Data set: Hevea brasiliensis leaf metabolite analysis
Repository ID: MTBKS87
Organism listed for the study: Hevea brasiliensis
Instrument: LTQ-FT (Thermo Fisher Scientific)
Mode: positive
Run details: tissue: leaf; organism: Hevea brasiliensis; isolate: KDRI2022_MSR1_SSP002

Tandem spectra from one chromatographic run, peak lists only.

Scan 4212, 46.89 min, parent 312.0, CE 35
n	Mass	Abundance
1	177.0	6
2	179.1	3
3	182.1	3
4	204.0	17
5	206.0	9
6	209.1	3
7	210.1	6
8	211.1	6
9	227.0	3
10	241.9	3
11	244.0	3
12	246.0	62
13	247.1	10
14	248.1	32
15	249.0	4
16	269.9	58
17	284.0	100

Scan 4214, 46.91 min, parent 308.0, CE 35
n	Mass	Abundance
1	175.0	9
2	180.1	4
3	202.0	30
4	208.1	8
5	209.1	11
6	216.1	2
7	223.0	3
8	238.0	3
9	244.0	92
10	245.1	12
11	266.0	53
12	280.0	100

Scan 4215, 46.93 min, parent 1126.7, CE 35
n	Mass	Abundance
1	865.6	2
2	995.8	3
3	996.6	7
4	997.6	5
5	1039.7	4
6	1040.6	3
7	1066.9	17
8	1067.7	100
9	1068.6	81
10	1097.6	4
11	1098.7	3
12	1107.8	26
13	1108.7	19

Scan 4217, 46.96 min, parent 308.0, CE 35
n	Mass	Abundance
1	175.1	8
2	180.1	4
3	202.1	28
4	208.1	8
5	209.1	9
6	216.1	3
7	223.0	2
8	238.1	3
9	244.1	87
10	245.1	13
11	265.9	56
12	280.0	100

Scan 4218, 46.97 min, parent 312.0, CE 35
n	Mass	Abundance
1	177.0	5
2	179.0	3
3	182.1	2
4	204.0	20
5	206.0	10
6	208.2	3
7	209.1	3
8	210.1	6
9	211.1	6
10	227.0	3
11	242.0	3
12	244.0	4
13	246.0	59
14	247.1	8
15	248.0	30
16	249.1	4
17	270.0	54
18	284.0	100

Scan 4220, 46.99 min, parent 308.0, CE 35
n	Mass	Abundance
1	175.0	8
2	180.1	4
3	202.1	27
4	208.1	8
5	209.2	9
6	216.1	2
7	223.1	2
8	238.1	3
9	244.1	86
10	245.1	12
11	266.0	54
12	280.0	100

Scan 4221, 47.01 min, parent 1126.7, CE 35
n	Mass	Abundance
1	865.5	2
2	996.6	7
3	997.6	6
4	1039.6	4
5	1040.7	4
6	1067.5	100
7	1068.6	94
8	1097.7	3
9	1098.7	4
10	1107.0	2
11	1107.8	22
12	1108.7	25

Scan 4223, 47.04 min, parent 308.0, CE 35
n	Mass	Abundance
1	175.1	9
2	180.0	3
3	202.0	29
4	208.1	8
5	209.2	9
6	223.0	2
7	237.9	3
8	244.1	90
9	245.1	12
10	266.0	52
11	280.0	100

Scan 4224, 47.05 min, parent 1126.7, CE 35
n	Mass	Abundance
1	995.7	2
2	996.6	6
3	997.6	6
4	1039.5	3
5	1040.7	4
6	1066.0	2
7	1067.5	100
8	1068.6	95
9	1097.6	4
10	1098.6	4
11	1107.0	2
12	1107.7	20
13	1108.6	26

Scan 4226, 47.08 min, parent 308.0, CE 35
n	Mass	Abundance
1	175.0	8
2	180.1	4
3	202.1	28
4	208.1	7
5	209.1	10
6	216.1	3
7	223.0	2
8	238.1	3
9	244.1	87
10	245.1	12
11	266.0	54
12	280.0	100

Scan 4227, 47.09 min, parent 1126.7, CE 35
n	Mass	Abundance
1	865.5	2
2	995.9	2
3	996.8	7
4	997.7	6
5	1039.8	3
6	1040.7	5
7	1066.8	17
8	1067.8	100
9	1068.7	100
10	1097.5	3
11	1098.6	3
12	1107.7	21
13	1108.7	31

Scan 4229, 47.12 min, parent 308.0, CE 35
n	Mass	Abundance
1	175.1	9
2	180.2	3
3	202.0	27
4	208.1	7
5	209.1	8
6	216.0	2
7	223.0	2
8	238.0	4
9	244.0	88
10	245.1	10
11	266.0	51
12	280.0	100

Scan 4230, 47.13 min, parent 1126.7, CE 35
n	Mass	Abundance
1	865.5	2
2	995.8	2
3	996.7	7
4	997.6	6
5	1039.7	4
6	1040.6	4
7	1067.5	90
8	1068.6	100
9	1097.6	3
10	1098.7	5
11	1107.6	21
12	1108.7	28

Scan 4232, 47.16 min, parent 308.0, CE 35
n	Mass	Abundance
1	175.1	9
2	180.1	4
3	202.0	29
4	208.1	9
5	209.2	9
6	216.0	2
7	238.1	3
8	244.0	91
9	245.1	13
10	266.0	58
11	280.0	100

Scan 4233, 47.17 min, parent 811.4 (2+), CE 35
n	Mass	Abundance
1	666.2	12
2	667.0	5
3	679.8	18
4	680.5	39
5	681.5	3
6	722.7	11
7	727.8	4
8	728.6	3
9	736.7	100
10	737.5	20
11	788.2	16
12	789.0	7
13	793.7	8
14	802.0	6
15	1065.5	4
16	1066.5	6
17	1164.5	13
18	1165.6	15
19	1166.6	3
20	1221.6	5
21	1222.6	6
22	1223.6	3

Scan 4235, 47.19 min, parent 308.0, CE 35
n	Mass	Abundance
1	175.1	9
2	180.1	3
3	202.0	29
4	208.1	8
5	209.2	9
6	216.1	2
7	223.0	2
8	238.0	3
9	244.1	91
10	245.1	13
11	265.9	52
12	280.0	100

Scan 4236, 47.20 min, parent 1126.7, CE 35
n	Mass	Abundance
1	865.5	2
2	995.9	3
3	996.7	7
4	997.6	6
5	1039.7	3
6	1040.6	4
7	1066.8	16
8	1067.7	100
9	1068.6	91
10	1097.7	3
11	1098.7	3
12	1107.7	24
13	1108.7	26

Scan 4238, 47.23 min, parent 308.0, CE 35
n	Mass	Abundance
1	175.0	9
2	180.1	3
3	202.0	28
4	208.1	8
5	209.2	9
6	216.1	2
7	238.1	3
8	244.1	85
9	245.1	13
10	265.9	55
11	280.1	100

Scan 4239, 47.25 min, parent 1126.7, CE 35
n	Mass	Abundance
1	865.5	2
2	995.8	2
3	996.7	7
4	997.6	5
5	1039.6	4
6	1040.7	3
7	1066.7	17
8	1067.7	100
9	1068.6	82
10	1097.6	4
11	1098.7	3
12	1107.7	25
13	1108.7	24

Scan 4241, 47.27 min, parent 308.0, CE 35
n	Mass	Abundance
1	175.1	8
2	180.1	3
3	202.0	28
4	208.1	7
5	209.1	10
6	216.0	2
7	223.0	2
8	238.1	3
9	244.1	87
10	245.0	12
11	265.9	54
12	280.0	100

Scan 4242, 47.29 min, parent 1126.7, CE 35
n	Mass	Abundance
1	995.8	2
2	996.6	6
3	997.6	4
4	1039.7	3
5	1040.7	3
6	1067.6	100
7	1068.6	67
8	1097.7	3
9	1098.8	2
10	1107.7	23
11	1108.6	18

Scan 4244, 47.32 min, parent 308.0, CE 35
n	Mass	Abundance
1	175.0	9
2	180.0	4
3	202.1	27
4	208.1	7
5	209.1	10
6	238.1	3
7	244.1	86
8	245.1	12
9	266.0	54
10	280.0	100

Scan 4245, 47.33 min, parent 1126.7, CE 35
n	Mass	Abundance
1	865.6	2
2	996.6	6
3	997.6	5
4	1039.7	3
5	1040.7	3
6	1067.6	100
7	1068.6	68
8	1097.7	3
9	1098.6	3
10	1107.7	23
11	1108.6	19

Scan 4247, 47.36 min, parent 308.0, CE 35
n	Mass	Abundance
1	175.0	8
2	180.1	4
3	202.1	28
4	208.1	8
5	209.1	9
6	216.1	2
7	222.9	2
8	238.0	3
9	244.0	90
10	245.1	12
11	266.0	56
12	280.0	100

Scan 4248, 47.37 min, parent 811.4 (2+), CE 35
n	Mass	Abundance
1	308.2	3
2	666.2	12
3	666.9	3
4	680.2	49
5	681.0	11
6	722.7	13
7	727.8	4
8	728.6	3
9	736.7	100
10	737.5	19
11	788.2	17
12	789.1	5
13	793.6	8
14	802.1	6
15	994.5	3
16	1065.5	6
17	1066.6	4
18	1164.5	13
19	1165.6	15
20	1166.6	4
21	1221.6	5
22	1222.6	6

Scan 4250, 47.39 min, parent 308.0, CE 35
n	Mass	Abundance
1	175.1	7
2	180.1	4
3	202.0	28
4	208.1	7
5	209.2	10
6	216.1	2
7	237.9	3
8	244.1	86
9	245.2	12
10	266.0	55
11	280.0	100

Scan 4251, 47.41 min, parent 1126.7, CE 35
n	Mass	Abundance
1	865.5	2
2	996.6	8
3	997.6	7
4	1039.7	4
5	1040.7	3
6	1066.8	17
7	1067.7	99
8	1068.6	100
9	1097.7	3
10	1098.7	4
11	1107.8	26
12	1108.7	22

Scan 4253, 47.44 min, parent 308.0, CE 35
n	Mass	Abundance
1	175.0	10
2	180.0	3
3	202.1	29
4	208.1	8
5	209.1	9
6	216.0	2
7	223.0	2
8	238.0	3
9	244.1	94
10	245.1	14
11	265.9	55
12	280.0	100

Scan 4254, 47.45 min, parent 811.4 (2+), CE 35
n	Mass	Abundance
1	666.1	14
2	680.1	49
3	681.0	11
4	722.7	15
5	727.8	4
6	728.6	3
7	736.7	100
8	737.5	23
9	788.2	19
10	788.9	5
11	793.3	7
12	794.1	7
13	801.7	7
14	994.5	3
15	995.5	3
16	1065.5	6
17	1066.5	5
18	1164.5	15
19	1165.5	12
20	1166.5	4
21	1221.6	6
22	1222.7	6

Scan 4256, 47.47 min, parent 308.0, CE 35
n	Mass	Abundance
1	175.0	9
2	180.1	2
3	202.0	27
4	208.1	8
5	209.1	9
6	216.1	3
7	223.1	2
8	238.0	4
9	244.1	83
10	245.1	12
11	266.0	53
12	280.0	100

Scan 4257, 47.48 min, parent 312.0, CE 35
n	Mass	Abundance
1	177.0	5
2	179.1	3
3	204.0	18
4	205.9	9
5	208.2	2
6	209.2	3
7	210.1	5
8	211.2	7
9	227.1	4
10	242.0	2
11	244.0	4
12	246.1	57
13	247.1	10
14	248.1	29
15	249.2	4
16	270.0	54
17	284.0	100

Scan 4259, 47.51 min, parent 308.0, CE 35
n	Mass	Abundance
1	175.1	8
2	180.2	3
3	202.0	27
4	208.1	8
5	209.1	9
6	216.1	3
7	222.9	2
8	238.1	3
9	244.1	84
10	245.1	12
11	266.0	54
12	280.0	100

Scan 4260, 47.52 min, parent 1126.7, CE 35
n	Mass	Abundance
1	865.5	2
2	995.8	2
3	996.6	7
4	997.6	5
5	1039.7	3
6	1040.7	3
7	1066.9	16
8	1067.7	100
9	1068.6	78
10	1097.6	4
11	1098.7	3
12	1107.6	27
13	1108.7	22

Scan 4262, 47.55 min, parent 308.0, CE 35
n	Mass	Abundance
1	175.0	9
2	180.2	3
3	202.1	26
4	208.1	8
5	209.1	9
6	216.1	2
7	223.0	3
8	238.0	3
9	244.0	86
10	245.1	13
11	266.0	53
12	280.0	100

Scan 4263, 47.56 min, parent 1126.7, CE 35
n	Mass	Abundance
1	865.6	2
2	996.6	8
3	997.6	6
4	1039.8	4
5	1040.6	4
6	1066.9	18
7	1067.7	100
8	1068.6	95
9	1097.7	4
10	1098.6	4
11	1107.7	27
12	1108.7	26

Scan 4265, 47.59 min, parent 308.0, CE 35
n	Mass	Abundance
1	175.0	8
2	180.1	3
3	202.1	29
4	208.1	8
5	209.1	9
6	216.2	2
7	238.1	3
8	244.1	89
9	245.1	12
10	266.0	52
11	280.0	100

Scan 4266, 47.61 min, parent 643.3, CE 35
n	Mass	Abundance
1	413.2	6
2	438.4	11
3	447.2	5
4	475.1	5
5	506.9	17
6	531.8	7
7	551.2	13
8	552.1	6
9	553.3	6
10	557.1	27
11	567.3	4
12	574.7	27
13	583.3	20
14	596.7	8
15	599.4	5
16	607.2	5
17	610.7	26
18	611.4	100
19	612.4	6
20	615.3	28
21	624.4	9
22	625.4	44

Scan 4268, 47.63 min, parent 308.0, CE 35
n	Mass	Abundance
1	175.0	9
2	180.2	3
3	202.1	28
4	208.1	7
5	209.1	10
6	216.1	2
7	238.0	3
8	244.0	91
9	245.1	13
10	266.0	55
11	280.0	100

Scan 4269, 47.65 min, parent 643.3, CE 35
n	Mass	Abundance
1	404.0	3
2	413.2	4
3	430.3	6
4	431.3	9
5	506.9	7
6	511.2	4
7	525.1	5
8	531.6	6
9	551.3	10
10	552.1	5
11	553.2	3
12	556.1	5
13	557.2	25
14	574.7	21
15	577.9	4
16	583.1	4
17	596.8	9
18	599.4	7
19	611.3	100
20	615.2	22
21	624.8	16
22	625.4	46

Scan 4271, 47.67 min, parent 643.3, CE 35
n	Mass	Abundance
1	196.2	5
2	424.7	8
3	478.3	6
4	508.3	6
5	517.0	6
6	531.2	5
7	538.6	4
8	554.8	4
9	557.3	41
10	558.0	8
11	574.7	11
12	575.8	8
13	579.5	5
14	583.4	11
15	596.7	5
16	610.5	11
17	611.3	100
18	615.4	10
19	616.3	6
20	624.2	4
21	624.9	4
22	625.5	46

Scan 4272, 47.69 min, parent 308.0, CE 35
n	Mass	Abundance
1	175.0	8
2	180.1	3
3	202.0	24
4	208.1	8
5	209.2	9
6	216.0	3
7	223.1	3
8	238.1	3
9	244.0	91
10	245.1	12
11	266.0	55
12	280.1	100

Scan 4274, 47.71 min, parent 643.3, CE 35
n	Mass	Abundance
1	212.9	3
2	439.0	4
3	473.0	3
4	478.3	3
5	498.4	4
6	505.1	2
7	506.7	14
8	545.5	4
9	551.5	4
10	552.5	5
11	556.1	4
12	557.2	28
13	574.6	6
14	575.4	4
15	583.3	4
16	599.1	3
17	609.6	3
18	611.3	100
19	612.5	2
20	615.3	12
21	625.1	27
22	626.2	3

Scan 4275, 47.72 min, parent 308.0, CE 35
n	Mass	Abundance
1	175.0	9
2	180.2	4
3	202.0	29
4	208.1	7
5	209.1	11
6	216.1	3
7	223.0	2
8	238.1	3
9	244.1	93
10	245.1	13
11	265.9	60
12	280.0	100

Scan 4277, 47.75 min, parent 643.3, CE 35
n	Mass	Abundance
1	269.2	7
2	383.3	3
3	414.3	3
4	438.8	6
5	506.5	8
6	507.1	5
7	512.1	4
8	515.4	3
9	516.9	5
10	525.3	4
11	542.4	2
12	551.0	3
13	552.5	13
14	557.3	17
15	558.3	4
16	574.8	6
17	583.3	7
18	607.7	4
19	611.3	100
20	612.3	9
21	615.5	12
22	625.2	38

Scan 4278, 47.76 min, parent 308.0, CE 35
n	Mass	Abundance
1	175.0	8
2	180.2	3
3	202.0	26
4	208.1	7
5	209.1	8
6	216.2	2
7	223.0	2
8	244.1	85
9	245.1	11
10	266.0	50
11	280.0	100

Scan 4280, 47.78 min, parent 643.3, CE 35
n	Mass	Abundance
1	315.1	3
2	478.3	3
3	498.3	5
4	504.1	4
5	506.7	10
6	516.8	4
7	523.3	3
8	525.4	4
9	542.2	6
10	551.4	6
11	557.2	45
12	558.5	7
13	574.6	11
14	583.4	12
15	597.0	10
16	607.7	11
17	610.7	15
18	611.4	100
19	612.4	8
20	615.4	14
21	624.4	25
22	625.3	43

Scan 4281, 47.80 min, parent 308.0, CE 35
n	Mass	Abundance
1	175.0	8
2	180.1	3
3	202.0	29
4	208.1	8
5	209.2	10
6	216.1	3
7	238.0	3
8	244.1	88
9	245.1	13
10	266.0	54
11	280.0	100

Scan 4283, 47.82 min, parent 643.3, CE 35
n	Mass	Abundance
1	431.2	6
2	438.2	5
3	469.1	5
4	498.4	9
5	506.3	7
6	522.9	7
7	529.0	5
8	531.4	6
9	542.3	4
10	551.2	7
11	552.4	18
12	553.4	9
13	556.3	5
14	557.3	39
15	567.3	4
16	574.9	17
17	583.1	8
18	597.0	4
19	611.2	100
20	612.1	12
21	615.3	15
22	625.4	46

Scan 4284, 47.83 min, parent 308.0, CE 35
n	Mass	Abundance
1	175.0	9
2	180.1	4
3	202.0	30
4	208.1	7
5	209.1	10
6	216.0	3
7	238.1	4
8	244.1	90
9	245.1	13
10	265.9	51
11	280.0	100

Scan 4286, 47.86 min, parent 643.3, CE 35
n	Mass	Abundance
1	253.0	9
2	263.3	3
3	289.1	5
4	413.2	3
5	432.1	3
6	438.9	4
7	506.8	6
8	531.2	4
9	550.0	3
10	552.2	7
11	553.1	5
12	556.6	3
13	557.3	15
14	567.5	4
15	574.5	10
16	583.5	3
17	611.2	100
18	612.3	13
19	615.2	27
20	624.3	4
21	625.3	36
22	628.4	5

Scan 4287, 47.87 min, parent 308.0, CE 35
n	Mass	Abundance
1	175.1	9
2	180.2	3
3	202.0	31
4	208.1	8
5	209.2	9
6	216.1	3
7	223.0	2
8	238.1	4
9	244.0	90
10	245.1	12
11	266.0	56
12	280.0	100

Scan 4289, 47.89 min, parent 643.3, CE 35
n	Mass	Abundance
1	386.2	3
2	399.2	6
3	479.2	3
4	506.9	10
5	516.7	3
6	517.7	4
7	551.3	12
8	553.2	4
9	557.3	20
10	563.4	4
11	567.3	4
12	574.7	4
13	583.1	8
14	584.2	3
15	589.4	5
16	597.0	5
17	611.2	100
18	612.4	10
19	615.3	14
20	625.1	24
21	626.1	3
22	628.5	3

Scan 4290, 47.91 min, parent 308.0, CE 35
n	Mass	Abundance
1	175.0	8
2	180.0	3
3	202.0	27
4	208.1	7
5	209.2	8
6	216.1	2
7	223.0	2
8	238.0	3
9	244.0	85
10	245.1	11
11	265.9	53
12	280.0	100

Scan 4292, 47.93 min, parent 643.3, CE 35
n	Mass	Abundance
1	396.3	3
2	438.9	3
3	449.3	3
4	478.4	4
5	481.2	4
6	498.1	3
7	506.6	6
8	514.9	2
9	551.3	2
10	552.3	13
11	557.2	19
12	569.2	2
13	572.6	2
14	575.2	6
15	583.4	13
16	585.2	2
17	599.5	4
18	611.3	100
19	615.0	12
20	615.7	3
21	624.3	11
22	625.3	16

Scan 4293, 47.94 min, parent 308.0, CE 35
n	Mass	Abundance
1	175.0	9
2	180.1	3
3	202.0	30
4	208.1	8
5	209.2	9
6	216.1	2
7	238.1	3
8	244.0	87
9	245.0	13
10	266.0	55
11	280.0	100

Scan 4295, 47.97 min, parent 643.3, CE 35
n	Mass	Abundance
1	331.4	4
2	449.1	5
3	450.3	3
4	458.2	3
5	489.6	7
6	496.7	3
7	498.3	4
8	515.4	4
9	531.4	5
10	551.3	5
11	552.3	7
12	553.6	4
13	556.2	12
14	557.6	16
15	574.9	8
16	582.6	4
17	583.3	3
18	611.2	100
19	612.3	3
20	615.3	7
21	616.6	3
22	625.1	17

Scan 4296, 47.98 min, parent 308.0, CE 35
n	Mass	Abundance
1	175.1	7
2	180.2	3
3	202.0	29
4	208.1	8
5	209.1	9
6	216.1	3
7	223.0	2
8	238.1	3
9	244.1	95
10	245.1	12
11	265.9	54
12	280.0	100

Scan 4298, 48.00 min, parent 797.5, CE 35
n	Mass	Abundance
1	519.3	100

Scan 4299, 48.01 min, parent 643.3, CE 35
n	Mass	Abundance
1	225.1	6
2	391.1	3
3	415.6	3
4	478.3	5
5	504.5	3
6	506.9	2
7	515.4	3
8	525.3	2
9	531.4	3
10	552.3	3
11	556.3	8
12	557.3	32
13	574.7	5
14	583.4	7
15	609.8	3
16	611.3	100
17	612.3	8
18	615.3	6
19	616.2	3
20	625.1	38
21	626.0	5
22	628.1	5

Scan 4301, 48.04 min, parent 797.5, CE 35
n	Mass	Abundance
1	519.3	100

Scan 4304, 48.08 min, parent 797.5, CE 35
n	Mass	Abundance
1	519.3	100

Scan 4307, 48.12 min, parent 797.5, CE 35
n	Mass	Abundance
1	519.3	100

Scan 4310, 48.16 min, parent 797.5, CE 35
n	Mass	Abundance
1	519.3	100
